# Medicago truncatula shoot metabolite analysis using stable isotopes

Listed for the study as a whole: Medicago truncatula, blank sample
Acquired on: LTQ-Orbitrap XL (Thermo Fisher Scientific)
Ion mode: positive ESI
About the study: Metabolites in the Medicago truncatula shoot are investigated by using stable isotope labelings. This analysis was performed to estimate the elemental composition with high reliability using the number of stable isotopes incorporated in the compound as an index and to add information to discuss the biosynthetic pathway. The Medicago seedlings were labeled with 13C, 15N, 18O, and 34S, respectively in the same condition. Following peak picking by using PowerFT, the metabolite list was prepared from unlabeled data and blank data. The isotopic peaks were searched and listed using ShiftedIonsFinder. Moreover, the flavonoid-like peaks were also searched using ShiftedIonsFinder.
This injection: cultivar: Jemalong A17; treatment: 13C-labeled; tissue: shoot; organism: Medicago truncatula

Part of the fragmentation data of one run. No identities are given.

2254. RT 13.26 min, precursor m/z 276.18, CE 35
139.07 20
140.08 42
141.15 15
155.07 5
156.19 9
157.18 6
230.01 5
231.06 7
233.19 4
258.37 26
259.06 100
261.22 7
267.23 5
276.27 7

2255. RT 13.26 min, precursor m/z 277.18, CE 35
149.11 9
158.11 9
167.11 9
201.21 14
205.04 11
217.48 4
223.34 4
232.00 14
232.98 17
234.02 18
234.90 5
251.28 3
261.32 34
262.13 100

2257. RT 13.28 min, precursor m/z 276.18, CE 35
139.14 4
140.06 10
141.13 6
156.09 4
157.09 3
221.98 2
223.01 4
230.44 3
231.36 3
257.40 10
258.20 100
259.07 83

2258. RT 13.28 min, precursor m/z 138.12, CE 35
91.04 100
120.07 3

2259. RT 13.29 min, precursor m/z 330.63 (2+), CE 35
133.06 23
134.06 59
135.14 66
263.56 100
264.32 79
298.43 34
321.60 77
322.41 61
392.22 49
393.26 87
394.18 55
525.30 21
526.25 53
527.25 42

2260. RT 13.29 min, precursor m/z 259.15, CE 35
147.12 10
151.07 26
165.15 13
167.02 22
168.04 36
169.00 77
204.98 22
213.01 24
218.03 23
223.01 100
231.23 12
235.83 10
241.09 92
242.06 15

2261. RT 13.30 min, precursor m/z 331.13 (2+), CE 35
134.09 33
135.05 51
264.02 100
264.81 38
298.97 28
322.15 51
322.89 35
392.23 14
393.26 43
394.24 64
395.31 27
526.24 22
527.30 46
528.30 24

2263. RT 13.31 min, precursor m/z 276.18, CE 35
140.08 4
141.02 3
156.12 4
157.08 3
221.96 4
222.98 5
231.31 2
232.41 3
240.98 2
257.44 12
258.08 72
258.97 100

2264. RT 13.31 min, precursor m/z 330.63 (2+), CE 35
134.02 56
135.04 57
263.61 100
264.37 63
298.51 40
321.59 64
322.43 48
392.28 43
393.26 74
394.24 52
395.27 22
525.32 22
526.30 52
527.30 47

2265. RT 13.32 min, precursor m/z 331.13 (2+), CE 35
133.11 12
134.11 43
135.03 61
264.06 100
264.82 42
299.01 29
322.36 89
392.24 17
393.32 61
394.25 60
395.21 27
526.21 30
527.28 51
528.27 29

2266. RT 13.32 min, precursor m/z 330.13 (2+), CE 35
134.08 42
135.14 38
263.37 100
264.44 28
297.94 25
321.10 36
321.84 49
391.22 18
392.22 49
393.20 46
394.19 29
525.27 34
526.30 34
527.29 16

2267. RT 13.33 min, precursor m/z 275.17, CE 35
139.15 3
140.15 2
155.19 4
156.17 4
157.16 3
196.19 4
222.09 6
233.07 2
240.02 4
256.48 2
257.29 22
257.99 100
260.28 2
261.34 3

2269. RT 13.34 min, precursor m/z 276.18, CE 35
140.15 4
155.15 2
156.13 6
157.11 5
158.10 2
221.90 6
223.04 7
231.36 2
232.22 2
239.96 2
240.94 2
257.98 93
258.97 100

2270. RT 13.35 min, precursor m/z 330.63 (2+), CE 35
134.11 50
135.14 62
263.54 90
264.31 74
298.51 34
321.90 100
392.23 32
393.28 79
394.23 51
395.27 16
525.23 28
526.24 45
527.26 43
528.33 16

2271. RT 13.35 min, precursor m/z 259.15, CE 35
146.01 10
146.99 10
168.23 12
169.16 19
212.21 17
213.12 24
214.13 10
217.43 14
218.12 16
223.00 100
241.08 86
242.09 12
245.26 9
249.93 9

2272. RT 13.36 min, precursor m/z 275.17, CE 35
140.04 2
154.12 4
155.09 9
156.08 10
157.13 5
158.22 2
196.22 2
222.05 7
229.19 3
231.10 3
240.16 5
257.22 28
258.00 100
265.87 2

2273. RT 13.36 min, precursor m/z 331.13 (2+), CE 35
134.10 41
135.11 59
264.00 100
264.76 37
299.40 25
313.26 24
322.11 49
322.88 36
393.30 52
394.22 75
395.20 29
526.38 28
527.32 42
528.30 29

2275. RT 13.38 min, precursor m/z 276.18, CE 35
140.15 3
155.13 7
156.08 20
157.16 17
158.13 6
222.21 4
223.05 7
230.98 4
231.96 4
240.29 2
240.99 3
257.28 11
258.13 94
259.02 100

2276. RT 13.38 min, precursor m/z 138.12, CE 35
91.05 100
120.04 3

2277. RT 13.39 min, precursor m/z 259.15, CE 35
129.08 7
146.01 9
146.97 7
168.29 10
169.18 10
212.08 10
213.07 23
214.14 10
217.23 10
218.16 9
222.97 46
241.10 100
242.19 15
249.92 14

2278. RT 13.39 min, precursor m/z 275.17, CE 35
154.05 11
155.04 26
156.09 32
157.15 12
158.20 6
222.03 7
229.15 4
230.17 4
233.18 5
240.06 8
257.24 40
258.04 100
261.23 4
265.99 5

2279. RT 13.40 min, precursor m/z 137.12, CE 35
81.07 2
90.01 100
91.03 13
95.13 3
119.01 2
120.06 3

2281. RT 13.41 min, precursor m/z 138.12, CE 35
81.12 3
90.03 92
91.06 100
95.05 3
116.88 2
118.97 3
120.04 4
121.07 3

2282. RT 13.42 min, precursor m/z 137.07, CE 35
90.01 100
91.04 13
95.05 3
118.98 2
120.08 3

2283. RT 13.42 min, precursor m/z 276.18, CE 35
140.16 12
155.09 43
156.10 89
157.21 56
158.19 14
205.21 8
223.09 8
229.98 7
240.56 8
241.17 19
258.27 40
259.15 100
261.20 14
276.25 17

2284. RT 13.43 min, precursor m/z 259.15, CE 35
129.12 20
168.78 15
196.08 9
197.16 10
212.39 14
213.19 14
217.25 14
218.04 14
223.03 28
227.17 12
231.25 9
241.09 100
242.21 19
250.02 19

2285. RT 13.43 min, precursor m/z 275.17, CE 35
154.12 14
155.09 41
156.12 38
157.08 18
229.22 10
231.08 9
233.26 9
234.13 10
240.09 20
247.22 12
257.15 71
258.06 100
261.37 15
265.89 13

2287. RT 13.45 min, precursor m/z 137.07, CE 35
81.05 3
89.01 28
90.06 100
91.04 43
95.02 3
116.78 2
117.86 2
119.02 5
120.01 4

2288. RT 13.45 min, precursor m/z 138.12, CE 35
91.01 100
117.21 3
120.02 5

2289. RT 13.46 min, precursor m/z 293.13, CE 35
156.15 100
157.11 88
275.17 6
276.07 2

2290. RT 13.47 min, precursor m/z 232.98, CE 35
153.05 5
171.20 3
174.18 8
177.14 4
187.12 6
189.11 2
191.95 100
194.87 7
205.15 3
209.86 32
214.24 3
215.16 11
216.08 4
218.11 13

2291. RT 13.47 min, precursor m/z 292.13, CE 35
155.07 49
156.10 100
157.09 40
250.36 2
274.22 5
275.17 5
277.37 3
282.81 4

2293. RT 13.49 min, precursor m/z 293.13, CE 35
155.13 21
156.18 100
157.12 93
274.26 3
275.11 7
276.07 6

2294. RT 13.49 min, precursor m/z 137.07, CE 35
89.96 100
91.02 12
95.01 3
116.36 2
118.97 3
120.09 3

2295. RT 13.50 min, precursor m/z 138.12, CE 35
91.07 100
119.97 4

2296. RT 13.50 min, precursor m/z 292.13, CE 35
155.20 47
156.09 100
157.10 40
206.11 4
246.00 3
247.07 2
250.49 3
263.25 3
264.27 3
274.27 12
275.16 10
277.39 3
283.03 8
292.14 2

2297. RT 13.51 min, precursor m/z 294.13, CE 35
157.09 100
189.97 3
208.13 8
237.90 2
248.17 2
249.17 5
276.12 10
277.22 7
279.39 2
285.19 2

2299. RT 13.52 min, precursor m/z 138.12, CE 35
81.03 4
90.06 100
91.04 96
94.92 4
116.61 5
118.96 4
120.00 6
121.09 4
125.77 2

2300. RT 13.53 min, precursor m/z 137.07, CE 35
90.04 100
91.04 11
95.05 2
118.92 3
119.91 3

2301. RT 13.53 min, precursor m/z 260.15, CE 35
77.03 12
129.16 100
130.20 11
132.00 14
150.02 33
151.10 17
168.01 80
169.04 34
177.09 16
208.11 35
225.95 29
244.12 87
245.18 34
247.30 14

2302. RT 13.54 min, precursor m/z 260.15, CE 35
129.06 86
149.06 16
150.07 17
167.03 38
168.06 42
169.15 22
201.10 18
207.27 19
214.26 13
220.01 23
225.20 24
243.08 100
244.18 20
251.89 11

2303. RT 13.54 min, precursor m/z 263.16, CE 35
95.00 11
129.08 100
130.13 17
151.12 34
169.01 74
202.93 11
209.14 17
217.22 13
227.23 21
235.21 11
245.12 78
246.20 18
249.35 10
253.99 12

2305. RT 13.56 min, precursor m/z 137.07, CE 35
81.07 2
89.03 31
90.04 100
91.04 47
95.12 4
116.30 5
118.14 3
119.04 5
120.01 4
125.22 3

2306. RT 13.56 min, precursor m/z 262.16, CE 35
95.02 13
129.11 100
149.82 40
151.14 23
167.96 76
169.05 47
208.13 31
221.10 14
226.20 29
244.17 87
245.15 31
247.29 23
253.07 15
262.18 15

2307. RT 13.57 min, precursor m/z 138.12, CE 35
91.05 100
117.19 3
119.99 5

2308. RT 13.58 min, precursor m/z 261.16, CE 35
129.16 59
150.09 12
166.99 23
167.96 26
168.97 12
201.05 11
207.05 22
215.20 16
220.00 24
225.05 17
243.11 100
244.24 35
246.47 12
252.07 14

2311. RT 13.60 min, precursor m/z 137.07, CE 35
81.06 4
89.05 32
90.03 100
91.10 49
95.03 3
115.87 3
116.60 4
117.88 2
119.02 6
120.03 4
124.78 2

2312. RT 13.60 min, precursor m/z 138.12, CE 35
91.05 100
117.18 2
120.06 4

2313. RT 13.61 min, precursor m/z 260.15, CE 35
129.09 41
149.13 22
168.00 34
169.02 26
215.13 27
216.06 23
217.29 18
220.99 22
226.04 25
234.16 12
244.14 100
245.16 59
247.08 37
252.88 23

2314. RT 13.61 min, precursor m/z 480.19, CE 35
144.14 15
312.12 100
313.27 3
462.37 5

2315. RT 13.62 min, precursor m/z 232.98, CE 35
153.02 4
174.25 5
176.94 4
187.14 4
189.15 2
192.01 100
195.00 7
209.86 31
214.37 2
215.08 7
216.05 3
217.91 17

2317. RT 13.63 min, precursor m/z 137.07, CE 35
81.10 2
89.04 29
90.01 100
91.01 46
95.04 3
115.74 2
116.82 3
117.89 2
119.04 6
120.06 5

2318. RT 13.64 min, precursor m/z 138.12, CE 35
91.03 100
117.19 2
119.97 5

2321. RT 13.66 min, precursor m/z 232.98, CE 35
153.07 4
174.22 6
176.98 5
185.24 3
187.11 4
191.87 100
194.93 6
209.88 30
214.16 4
215.14 8
216.19 6
217.91 16

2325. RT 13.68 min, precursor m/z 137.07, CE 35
80.97 3
90.00 100
91.04 9
95.00 4
118.93 3
120.00 4

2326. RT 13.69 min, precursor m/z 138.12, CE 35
91.03 100
110.12 2
120.07 6
126.15 2

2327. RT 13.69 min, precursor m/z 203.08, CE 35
157.08 100
185.08 4

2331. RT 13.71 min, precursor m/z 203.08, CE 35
157.11 100
185.04 3

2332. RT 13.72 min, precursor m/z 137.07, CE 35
81.06 3
90.01 100
91.09 10
95.11 4
118.96 3
120.08 4

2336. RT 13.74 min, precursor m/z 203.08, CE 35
157.12 100
185.09 3
